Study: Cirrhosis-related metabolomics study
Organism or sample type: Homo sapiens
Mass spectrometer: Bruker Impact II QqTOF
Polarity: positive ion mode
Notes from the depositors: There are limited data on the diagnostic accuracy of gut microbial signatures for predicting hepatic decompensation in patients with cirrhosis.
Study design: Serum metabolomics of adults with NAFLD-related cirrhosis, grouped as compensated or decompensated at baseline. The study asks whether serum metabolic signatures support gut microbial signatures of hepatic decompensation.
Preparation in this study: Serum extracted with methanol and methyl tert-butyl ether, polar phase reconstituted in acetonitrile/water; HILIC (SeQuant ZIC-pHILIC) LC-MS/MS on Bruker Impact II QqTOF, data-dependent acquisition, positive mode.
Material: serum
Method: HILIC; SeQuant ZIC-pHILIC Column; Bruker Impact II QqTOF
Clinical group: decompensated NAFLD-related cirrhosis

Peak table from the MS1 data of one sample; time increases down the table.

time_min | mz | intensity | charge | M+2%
33.84 | 255.232 | 6.1e2 | - | -
33.84 | 378.089 | 5.0e2 | - | -
33.84 | 382.087 | 5.0e2 | - | -
33.88 | 452.278 | 5.8e2 | - | -
33.88 | 239.147 | 5.7e2 | - | -
33.89 | 313.143 | 1.9e3 | - | -
33.89 | 119.087 | 8.1e2 | - | -
33.89 | 344.227 | 6.2e2 | - | -
33.89 | 185.153 | 7.3e2 | - | -
33.90 | 166.096 | 7.3e2 | - | -
33.90 | 244.191 | 4.6e2 | - | -
33.95 | 168.069 | 1.0e3 | - | -
33.95 | 433.242 | 9.4e2 | - | -
33.95 | 347.195 | 8.6e2 | - | -
33.95 | 297.241 | 6.2e2 | - | -
33.96 | 227.199 | 4.9e2 | - | -
33.99 | 296.115 | 6.1e2 | - | -
33.99 | 411.251 | 5.0e2 | - | -
33.99 | 360.320 | 3.9e2 | - | -
33.99 | 682.482 | 4.9e2 | - | -
33.99 | 330.214 | 4.8e2 | - | -
34.02 | 382.081 | 7.6e2 | - | -
34.02 | 251.185 | 7.1e2 | - | -
34.03 | 345.208 | 6.6e2 | - | -
34.07 | 393.240 | 8.5e2 | - | -
34.07 | 241.215 | 8.2e2 | - | -
34.07 | 117.090 | 6.4e2 | - | -
34.07 | 309.230 | 5.7e2 | - | -
34.07 | 141.111 | 6.1e2 | - | -
34.10 | 269.211 | 6.5e2 | - | -
34.10 | 172.133 | 6.1e2 | - | -
34.10 | 226.073 | 5.6e2 | - | -
34.11 | 339.346 | 7.3e2 | - | -
34.11 | 124.039 | 5.7e2 | - | -
34.13 | 155.106 | 6.8e2 | - | -
34.15 | 181.072 | 5.4e2 | - | -
34.15 | 110.060 | 5.3e2 | - | -
34.16 | 314.145 | 4.0e2 | - | -
34.20 | 269.211 | 6.5e2 | - | -
34.20 | 101.060 | 5.7e2 | - | -
34.22 | 296.115 | 6.4e2 | - | -
34.22 | 143.081 | 5.4e2 | - | -
34.22 | 382.085 | 4.6e2 | - | -
34.23 | 239.148 | 7.5e2 | - | -
34.23 | 163.132 | 6.0e2 | - | -
34.23 | 723.936 | 4.3e2 | - | -
34.25 | 428.278 | 6.7e2 | - | -
34.27 | 153.065 | 8.1e2 | - | -
34.27 | 211.168 | 6.2e2 | - | -
34.28 | 241.215 | 4.3e2 | - | -
34.30 | 251.184 | 8.8e2 | - | -
34.30 | 297.278 | 7.9e2 | - | -
34.30 | 153.089 | 5.7e2 | - | -
34.30 | 528.269 | 4.8e2 | - | -
34.30 | 325.310 | 4.8e2 | - | -
34.33 | 240.054 | 8.4e2 | - | -
34.33 | 313.272 | 5.7e2 | - | -
34.33 | 141.090 | 4.4e2 | - | -
34.33 | 168.069 | 6.6e2 | - | -
34.33 | 171.102 | 4.6e2 | - | -
34.37 | 269.245 | 6.6e2 | - | -
34.37 | 428.275 | 5.8e2 | - | -
34.38 | 73.065 | 4.9e2 | - | -
34.40 | 403.094 | 8.4e2 | - | -
34.40 | 382.082 | 7.4e2 | - | -
34.40 | 682.483 | 6.0e2 | - | -
34.40 | 181.071 | 4.8e2 | - | -
34.41 | 368.066 | 9.1e2 | - | -
34.41 | 159.064 | 6.4e2 | - | -
34.41 | 696.925 | 4.6e2 | - | -
34.41 | 437.266 | 4.3e2 | - | -
34.44 | 420.331 | 1.2e3 | - | -
34.44 | 124.039 | 6.4e2 | - | -
34.44 | 629.382 | 4.5e2 | - | -
34.44 | 388.255 | 4.5e2 | - | -
34.47 | 241.216 | 5.9e2 | - | -
34.48 | 345.209 | 7.1e2 | - | -
34.48 | 255.231 | 6.7e2 | - | -
34.48 | 723.936 | 4.4e2 | - | -
34.51 | 419.316 | 4.3e2 | - | -
34.56 | 171.136 | 5.6e2 | - | -
34.57 | 226.073 | 5.7e2 | - | -
34.57 | 167.105 | 3.8e2 | - | -
34.57 | 210.086 | 9.3e2 | - | -
34.57 | 89.071 | 6.2e2 | - | -
34.57 | 452.275 | 5.4e2 | - | -
34.57 | 199.168 | 5.3e2 | - | -
34.57 | 163.132 | 5.3e2 | - | -
34.59 | 244.190 | 6.8e2 | - | -
34.59 | 227.174 | 5.5e2 | - | -
34.60 | 185.116 | 6.2e2 | - | -
34.63 | 329.212 | 9.0e2 | - | -
34.63 | 561.311 | 6.4e2 | - | -
34.63 | 364.043 | 5.2e2 | - | -
34.63 | 110.060 | 6.0e2 | - | -
34.63 | 241.215 | 5.4e2 | - | -
34.66 | 388.252 | 4.2e2 | - | -
34.70 | 428.275 | 5.7e2 | - | -
34.71 | 185.153 | 7.2e2 | - | -
34.76 | 382.080 | 7.2e2 | - | -
34.76 | 297.239 | 5.7e2 | - | -
34.76 | 696.924 | 5.2e2 | - | -
34.76 | 304.174 | 4.0e2 | - | -
34.76 | 331.229 | 3.8e2 | - | -
34.79 | 229.198 | 6.8e2 | - | -
34.79 | 172.133 | 5.6e2 | - | -
34.81 | 416.214 | 1.3e3 | - | -
34.81 | 101.059 | 5.9e2 | - | -
34.81 | 181.071 | 4.7e2 | - | -
34.81 | 103.087 | 3.5e2 | - | -
34.82 | 364.048 | 5.6e2 | - | -
34.84 | 435.249 | 5.4e2 | - | -
34.85 | 333.178 | 4.0e2 | - | -
34.90 | 167.104 | 4.6e2 | - | -
34.92 | 282.279 | 4.1e2 | - | -
34.95 | 393.237 | 5.9e2 | - | -
34.95 | 185.117 | 4.8e2 | - | -
34.99 | 213.184 | 5.4e2 | - | -
